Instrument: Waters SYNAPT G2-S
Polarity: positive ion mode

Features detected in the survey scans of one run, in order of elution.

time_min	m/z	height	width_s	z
0.38	197.915	6.0e2	20	-
0.38	206.947	4.5e2	23	-
0.38	331.885	3.1e2	20	-
0.51	335.861	3.1e2	15	-
0.51	350.828	2.8e2	20	-
0.51	369.828	2.6e2	23	-
0.57	373.811	3.3e2	15	-
0.91	276.180	2.0e3	12	-
0.91	245.098	2.0e3	15	-
0.91	279.094	1.7e3	65	-
0.91	328.091	1.4e3	12	-
0.91	202.180	1.0e3	15	-
0.91	131.051	9.6e2	17	-
0.91	318.983	6.3e2	15	-
0.99	181.009	2.4e3	12	-
0.99	131.930	2.0e3	15	-
0.99	163.969	1.0e3	40	-
0.99	148.044	1.0e3	20	-
0.99	104.053	9.9e2	15	-
0.99	158.996	6.8e2	40	-
0.99	311.039	6.4e2	37	-
1.05	215.972	2.5e3	20	-
1.05	115.956	2.4e3	12	-
1.05	191.972	2.3e3	12	-
1.05	154.025	2.1e3	17	-
1.05	162.022	2.1e3	20	-
1.05	295.065	2.1e3	17	-
1.05	294.003	1.9e3	25	-
1.05	100.991	1.7e3	15	-
1.05	154.967	1.7e3	37	-
1.05	196.944	1.3e3	12	-
1.05	538.125	1.2e3	25	-
1.05	180.051	9.9e2	15	-
1.05	409.083	9.4e2	20	-
1.05	265.024	9.3e2	15	-
1.05	235.014	9.2e2	17	-
1.05	220.967	8.4e2	28	-
1.05	173.961	7.8e2	24	-
1.05	175.022	7.4e2	17	-
1.05	167.974	6.8e2	40	-
